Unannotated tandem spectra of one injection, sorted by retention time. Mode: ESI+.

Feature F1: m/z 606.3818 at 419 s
strong (>30%): 570.369 606.380
medium (5-30%): 131.074 570.871 571.372
weak (<5%): 132.079 142.945 189.114 201.102 230.120 259.143 277.222 355.215 521.271 539.275 571.875 603.389 604.369

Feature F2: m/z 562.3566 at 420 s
strong (>30%): 526.343 562.354
medium (5-30%): 131.075 526.845 527.345
weak (<5%): 103.080 132.077 201.103 217.200 230.121 233.177 242.286 259.142 327.180 517.316 527.848 559.362 560.338

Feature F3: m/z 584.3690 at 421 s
strong (>30%): 584.367
medium (5-30%): 131.074 548.358 548.857 549.355
weak (<5%): 103.079 117.096 133.088 189.116 201.099 230.122 259.145 317.183 549.863 581.354 581.404 581.442 582.341

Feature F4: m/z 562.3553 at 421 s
strong (>30%): 526.343 562.354
medium (5-30%): 131.075 526.842 527.347
weak (<5%): 103.078 117.094 174.058 175.136 230.119 242.287 259.141 327.177 333.191 429.303 430.298 543.376 559.341

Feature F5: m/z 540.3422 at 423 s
strong (>30%): 540.342
medium (5-30%): 504.333 504.835
weak (<5%): 103.075 105.045 117.096 131.075 175.141 194.113 201.098 230.122 242.287 259.142 347.208 361.189 389.260 505.337 511.338

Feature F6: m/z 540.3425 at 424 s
strong (>30%): 540.341
medium (5-30%): 504.331 504.833
weak (<5%): 95.088 103.079 117.095 131.075 174.097 201.102 230.121 259.143 361.190 503.317 505.336 511.336 511.835 537.313 538.341

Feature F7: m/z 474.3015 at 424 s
strong (>30%): 438.292 474.303
medium (5-30%): 201.012 201.099 438.789 439.291
weak (<5%): 131.074 133.107 139.026 161.136 165.095 181.083 194.112 230.123 251.106 259.144 281.149 371.246

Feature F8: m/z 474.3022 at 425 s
strong (>30%): 438.292 474.302
medium (5-30%): 438.795 439.294
weak (<5%): 121.105 131.075 149.099 149.137 153.069 165.096 181.082 194.110 201.102 223.131 230.123 259.142 307.164 331.211

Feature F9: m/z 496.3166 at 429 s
strong (>30%): 496.314
medium (5-30%): 460.307 460.804
weak (<5%): 87.050 99.084 103.044 117.098 133.106 149.100 155.014 389.221 451.271

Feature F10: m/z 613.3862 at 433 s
strong (>30%): 613.387
medium (5-30%): 131.074 577.378 577.880 578.382
weak (<5%): 103.079 117.094 132.079 133.091 175.140 230.116 259.142 320.187 327.177 548.858 578.878 610.368 611.364

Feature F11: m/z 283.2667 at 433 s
strong (>30%): 69.075 81.074 83.090 93.074 95.090 97.070 97.106 107.090 109.105 121.106 135.121 139.115 149.137
medium (5-30%): 79.058 111.084 153.132 163.152 177.167

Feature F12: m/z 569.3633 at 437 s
strong (>30%): 569.363
medium (5-30%): 533.354 533.853
weak (<5%): 117.093 131.074 142.944 175.138 201.100 230.126 242.277 361.187 419.236 477.271 534.358 535.313 540.356 540.869 567.294

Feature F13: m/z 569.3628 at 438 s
strong (>30%): 569.363
medium (5-30%): 533.353
weak (<5%): 103.080 117.095 131.075 142.944 175.139 243.292 303.148 361.186 389.259 419.229 477.274 533.857 534.351 535.303 540.361 540.869

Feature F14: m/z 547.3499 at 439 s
strong (>30%): 547.349
weak (<5%): 87.049 103.043 103.081 117.095 131.074 233.188 375.201 433.242 487.277 505.324 511.338 511.836 512.336 518.344 523.331 544.372 545.362

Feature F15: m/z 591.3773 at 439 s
strong (>30%): 591.374
medium (5-30%): 555.366
weak (<5%): 103.040 115.078 117.096 157.123 163.099 175.139 347.172 463.269 521.299 555.316 555.866 556.369 562.372 562.871 579.335 589.403

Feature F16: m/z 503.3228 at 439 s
strong (>30%): 467.313 503.321
medium (5-30%): 131.075 467.814 468.316 501.355
weak (<5%): 173.083 174.097 181.085 192.055 201.098 214.125 230.123 288.161 327.181 438.290 468.818 500.371

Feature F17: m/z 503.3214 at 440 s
strong (>30%): 467.312 467.812 503.320
medium (5-30%): 131.074 468.315 501.355
weak (<5%): 105.075 122.029 148.009 175.136 181.081 201.099 210.096 223.128 288.167 389.258 468.817 500.376

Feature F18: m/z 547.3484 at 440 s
strong (>30%): 547.348
weak (<5%): 117.096 131.074 175.135 317.156 375.215 433.244 505.318 506.318 511.341 511.837 512.333 518.346 518.842 523.332 541.352 545.312 545.366

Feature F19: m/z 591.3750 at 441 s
strong (>30%): 591.373
weak (<5%): 99.085 103.043 131.074 157.111 233.176 289.135 313.200 331.209 463.251 555.369 555.864 556.365 562.379 562.872 563.371 579.326 589.408

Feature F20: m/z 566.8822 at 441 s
strong (>30%): 99.084 117.095 142.944 175.137 361.187 419.231 477.258 533.348 533.853 534.347 535.324 540.361 540.862
medium (5-30%): 103.042 157.125 165.094 564.386 565.372

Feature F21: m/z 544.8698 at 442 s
strong (>30%): 115.080 117.096 131.076 175.136 255.159 259.145 375.199 433.240 491.288 505.322 511.339 518.340 518.859 523.345 541.296 541.349 543.361
medium (5-30%): 331.212

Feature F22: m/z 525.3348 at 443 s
strong (>30%): 525.336
medium (5-30%): 184.077 489.328
weak (<5%): 87.049 99.084 104.111 131.075 142.945 157.127 255.141 341.316 389.220 447.269 489.829 496.330 496.834 497.337 505.300

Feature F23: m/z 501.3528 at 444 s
strong (>30%): 467.310 501.357
medium (5-30%): 131.075 467.812 468.316 499.379
weak (<5%): 103.080 181.089 230.122 468.818 499.334

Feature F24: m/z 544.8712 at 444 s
strong (>30%): 117.095 233.179 345.240 375.202 491.290 505.323 506.321 511.337 511.849 512.352 517.330 519.343 523.332 543.325 543.370

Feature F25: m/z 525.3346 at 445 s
strong (>30%): 525.334
medium (5-30%): 184.077
weak (<5%): 104.109 117.056 131.075 175.141 194.110 223.114 331.175 389.220 447.263 489.327 496.332 496.829 497.335 505.299 505.335 523.326

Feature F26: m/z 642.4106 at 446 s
strong (>30%): 642.408
medium (5-30%): 131.074 165.093 357.232 469.368 606.400 606.901 607.400
weak (<5%): 103.080 117.095 321.230 339.225 343.223 346.273 375.242 470.373 607.901 640.404

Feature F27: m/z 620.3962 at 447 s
strong (>30%): 620.394
medium (5-30%): 131.074 584.384 584.884 585.388
weak (<5%): 103.045 103.079 117.094 132.077 175.134 277.221 353.203 357.244 371.213 585.882 617.368 617.444 618.413

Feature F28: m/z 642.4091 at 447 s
strong (>30%): 642.407
medium (5-30%): 131.074 165.094 469.366 606.395 606.897
weak (<5%): 103.079 117.095 175.136 339.223 345.240 357.233 375.247 470.379 557.273 607.410 607.917 639.489

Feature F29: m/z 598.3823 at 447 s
strong (>30%): 598.382
medium (5-30%): 131.074 562.372 562.875 563.376
weak (<5%): 103.079 117.093 121.107 164.927 189.116 230.122 233.181 265.256 279.235 288.169 462.265 563.879

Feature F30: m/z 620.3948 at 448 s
strong (>30%): 620.394
medium (5-30%): 131.073 584.384 584.888
weak (<5%): 103.079 117.094 193.113 194.108 327.175 353.201 371.215 540.002 585.383 591.394 591.906 617.389 617.433 618.396

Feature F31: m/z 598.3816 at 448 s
strong (>30%): 598.381
medium (5-30%): 562.370 562.875
weak (<5%): 59.054 103.079 117.094 131.047 131.074 133.091 157.107 189.111 230.124 233.180 327.185 562.312 563.374 563.869 569.381

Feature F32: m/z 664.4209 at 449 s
strong (>30%): 664.421
medium (5-30%): 131.074 628.408 661.460
weak (<5%): 99.086 103.042 117.095 175.134 319.136 346.271 377.184 493.261 551.301 628.911 629.421 635.420 635.918 662.452

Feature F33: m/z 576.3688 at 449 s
strong (>30%): 576.368
medium (5-30%): 540.355 540.857 541.358
weak (<5%): 103.080 117.092 121.107 131.072 132.079 135.116 173.135 189.121 207.112 230.117 259.145 541.855 573.366 573.414

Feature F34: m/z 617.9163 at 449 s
strong (>30%): 117.095 131.074 175.137 584.381 584.884
medium (5-30%): 115.079 201.096 233.179 347.177 579.350 585.353 585.401 591.389 591.896 614.408 614.908 615.434 616.372

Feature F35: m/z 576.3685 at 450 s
strong (>30%): 576.368
medium (5-30%): 131.074 540.358 540.859
weak (<5%): 87.048 99.085 117.095 175.135 277.221 317.159 491.286 541.372 541.865 547.378 548.389 573.371 574.366

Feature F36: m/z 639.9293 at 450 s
strong (>30%): 103.044 117.095 131.073 175.135 233.179 333.155 449.239 606.392 606.898 613.405 636.416 636.920
medium (5-30%): 103.080 135.120 291.225 607.397 613.906 638.370

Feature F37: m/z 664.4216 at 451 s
strong (>30%): 664.421
weak (<5%): 117.096 131.072 137.110 175.138 177.115 233.174 255.162 377.178 435.232 493.251 609.354 628.386 628.904 635.429 635.924 661.453 662.396

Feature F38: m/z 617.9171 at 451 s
strong (>30%): 103.043 117.095 131.075 175.137 233.180 347.170 405.209 463.257 521.293 584.386 584.879 591.393 591.896 614.408
medium (5-30%): 371.245 614.906 615.414 616.352

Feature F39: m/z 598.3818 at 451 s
strong (>30%): 598.381
weak (<5%): 103.044 117.094 131.073 175.137 233.178 303.143 313.202 361.184 389.252 419.226 562.372 562.878 563.377 569.379 569.880 570.379 594.347

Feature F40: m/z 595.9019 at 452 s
strong (>30%): 103.044 117.095 131.074 175.135 233.183 361.189 419.223 477.270 535.308 562.373 562.872 569.380 569.883 592.400 593.352
medium (5-30%): 87.050 462.269 563.365

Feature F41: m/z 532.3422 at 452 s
strong (>30%): 496.331 532.342
medium (5-30%): 131.074 496.834 497.338
weak (<5%): 194.110 259.141 389.243 447.300 529.353 530.356

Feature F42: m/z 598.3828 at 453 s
strong (>30%): 598.382
weak (<5%): 103.042 117.094 131.075 175.135 303.144 313.199 361.187 419.228 462.271 477.267 535.305 562.369 562.880 569.381 569.880 570.379 593.353

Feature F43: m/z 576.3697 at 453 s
strong (>30%): 576.368
weak (<5%): 103.044 108.090 117.095 118.099 131.073 175.137 233.175 313.200 375.199 433.240 491.278 540.356 540.867 547.366 547.869 548.368 549.329

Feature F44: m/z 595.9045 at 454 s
strong (>30%): 117.095 131.075 175.136 233.178 361.183 419.225 477.271 562.378 562.879 569.376 592.397 593.353
medium (5-30%): 103.079 147.068 157.108 389.252 535.310 569.879

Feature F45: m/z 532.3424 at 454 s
strong (>30%): 496.329 532.342
medium (5-30%): 131.076 496.834 497.330
weak (<5%): 95.090 201.096 230.125 313.199 497.837

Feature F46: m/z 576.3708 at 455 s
strong (>30%): 576.369
weak (<5%): 103.042 117.095 131.074 157.107 175.136 317.156 371.242 375.201 433.245 491.285 540.356 540.862 541.361 547.368 547.862 549.326 573.347

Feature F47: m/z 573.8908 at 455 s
strong (>30%): 89.064 103.044 108.092 117.094 131.076 175.136 276.070 317.159 375.201 429.288 433.240 447.290 491.281 540.360 547.364 547.872 549.328 572.332

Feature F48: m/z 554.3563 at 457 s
strong (>30%): 554.356
weak (<5%): 117.094 131.075 175.137 313.202 389.216 487.321 505.303 518.351 518.848 525.355 525.849

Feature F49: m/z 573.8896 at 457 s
strong (>30%): 89.063 103.043 115.079 117.095 133.091 175.135 177.120 313.204 317.166 375.201 433.243 491.279 492.288 540.356 547.366 547.871 549.328 571.390

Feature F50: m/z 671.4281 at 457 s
strong (>30%): 671.429
medium (5-30%): 131.075 635.417 635.925 636.424
weak (<5%): 87.050 117.097 132.078 133.090 193.115 233.186 259.141 636.911 667.906 668.422 669.427 669.459

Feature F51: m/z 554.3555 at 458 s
strong (>30%): 554.355
medium (5-30%): 525.352
weak (<5%): 108.090 117.059 117.094 131.073 175.135 223.113 313.203 331.180 371.243 389.215 447.261 505.299 518.343 525.858 526.358 545.381

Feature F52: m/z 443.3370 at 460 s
strong (>30%): 443.337
medium (5-30%): 95.091 107.090 109.106 119.090 133.104 135.120 147.121 151.080 159.121 161.137 163.153 175.151 177.168 189.168 203.182 215.183 229.199

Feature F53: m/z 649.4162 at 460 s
strong (>30%): 649.416
medium (5-30%): 131.074 613.404 613.907 647.431
weak (<5%): 103.079 117.094 157.108 189.115 233.179 327.186 405.212 614.420 620.414 620.923 645.884 646.385 646.438

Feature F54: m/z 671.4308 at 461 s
strong (>30%): 671.429
medium (5-30%): 131.075 635.418
weak (<5%): 103.042 115.079 117.094 175.137 233.180 565.325 635.375 635.910 636.416 642.429 642.919 669.427

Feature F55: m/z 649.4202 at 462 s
strong (>30%): 649.417
weak (<5%): 115.080 117.096 131.075 157.128 175.138 233.181 347.177 389.251 463.252 521.301 579.343 613.409 613.905 614.410 620.421 637.375 647.448

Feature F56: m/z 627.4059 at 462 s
strong (>30%): 627.405
weak (<5%): 99.083 103.080 117.095 131.075 175.136 186.129 233.180 303.140 317.170 389.257 419.229 477.271 591.393 591.898 592.390 598.399 623.865

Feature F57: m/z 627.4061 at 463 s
strong (>30%): 627.403
weak (<5%): 108.091 117.096 131.074 175.136 233.179 255.158 361.186 419.228 447.298 591.396 591.895 592.403 593.353 598.402 598.896 599.407 603.417

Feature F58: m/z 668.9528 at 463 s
strong (>30%): 117.095 175.136 233.179 635.414 665.445
medium (5-30%): 99.085 103.043 103.079 108.091 131.075 291.216 449.238 565.327 635.919 642.432 642.919 665.944 666.447

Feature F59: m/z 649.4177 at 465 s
strong (>30%): 649.418
weak (<5%): 103.045 117.096 131.075 175.138 233.175 313.202 331.215 347.173 405.213 463.258 521.297 579.342 613.405 620.916 637.385 646.471 647.448

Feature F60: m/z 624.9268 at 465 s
strong (>30%): 117.096 157.108 175.137 233.180 361.189 419.227 535.312 591.392 593.353 598.403 598.906 621.423 622.031
medium (5-30%): 99.087 103.042 313.204 477.271 591.904

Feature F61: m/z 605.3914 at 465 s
strong (>30%): 605.391
medium (5-30%): 117.095
weak (<5%): 103.043 131.075 157.125 175.137 233.175 375.202 389.253 433.245 487.324 491.288 569.382 569.880 576.386 576.896 602.379 603.390

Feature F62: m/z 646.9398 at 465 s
strong (>30%): 103.044 115.080 117.095 131.074 157.126 175.136 347.169 405.212 463.250 521.298 613.409 613.909 620.416 620.922 637.374 643.430 643.935 644.443

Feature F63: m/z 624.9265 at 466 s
strong (>30%): 115.081 117.094 157.126 175.136 233.180 361.190 419.227 477.270 593.345 598.402 598.906 621.418 621.909 622.031
medium (5-30%): 99.086 103.043 591.385 623.041

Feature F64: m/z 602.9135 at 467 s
strong (>30%): 99.084 103.043 117.095 131.074 157.128 175.138 233.178 313.203 375.202 389.255 433.244 491.285 549.323 569.376 576.390 576.890 599.894
medium (5-30%): 87.050

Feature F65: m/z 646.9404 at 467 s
strong (>30%): 103.043 117.096 131.075 175.138 186.130 620.415 620.916 643.438 643.931 645.426
medium (5-30%): 233.178 313.202 347.167 471.380 521.293 579.339 637.382 642.928

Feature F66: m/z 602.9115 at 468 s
strong (>30%): 103.042 117.095 157.126 165.096 175.135 233.181 313.207 317.154 375.200 389.252 433.243 491.287 549.320 576.382 576.894 599.405 599.910 601.363

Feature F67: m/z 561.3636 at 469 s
strong (>30%): 525.358 561.366
medium (5-30%): 131.073 525.860 526.357 558.023 558.356 558.696 559.029 559.365
weak (<5%): 461.270

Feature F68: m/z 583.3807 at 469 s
strong (>30%): 583.377
medium (5-30%): 554.370
weak (<5%): 99.085 117.095 175.135 176.141 233.176 331.180 389.220 447.270 447.300 505.314 547.366 547.868 554.838 554.877 563.340 563.378

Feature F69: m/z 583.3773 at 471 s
strong (>30%): 583.376
weak (<5%): 87.048 117.061 117.096 131.073 157.102 175.143 233.178 313.200 331.179 371.205 389.218 447.266 505.299 554.379 554.876 561.357 563.345

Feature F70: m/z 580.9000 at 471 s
strong (>30%): 117.095 175.137 389.221 447.262 554.376 554.877
medium (5-30%): 99.083 131.074 186.132 313.207 331.175 505.303 547.371 577.887 579.344

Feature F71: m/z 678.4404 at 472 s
strong (>30%): 678.437
medium (5-30%): 117.093 131.075 642.428 642.922 643.428 676.411
weak (<5%): 157.131 175.136 186.128 649.938 674.912 675.412

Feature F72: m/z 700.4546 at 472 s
strong (>30%): 700.453
medium (5-30%): 117.094 131.075
weak (<5%): 87.048 103.040 157.129 175.136 186.130 233.182 333.152 389.253 449.232 487.322 664.440 664.952 671.442 697.448

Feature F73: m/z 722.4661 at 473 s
strong (>30%): 722.465
weak (<5%): 99.085 103.044 115.079 117.095 131.074 157.105 175.136 180.093 233.178 313.200 377.180 389.258 435.217 493.271 609.345 667.386 668.397

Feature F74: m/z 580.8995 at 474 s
strong (>30%): 117.096 313.204 331.177 389.214 448.264 505.298 554.376 554.865 563.348 578.372 579.360
medium (5-30%): 157.126 371.210 389.250 429.293 555.364 561.354 577.412

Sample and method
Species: Mus musculus
MS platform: impact
Preparation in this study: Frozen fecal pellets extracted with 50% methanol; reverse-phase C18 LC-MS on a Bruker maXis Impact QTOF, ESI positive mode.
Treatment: uninfected control
Time: day 21 post-infection
Material: feces
Latitude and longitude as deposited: 32.84 N, 117.26 W
Infection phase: post
Health: healthy
Method: LC-MS C18 positive ESI, maXis Impact
Extract: 50% methanol
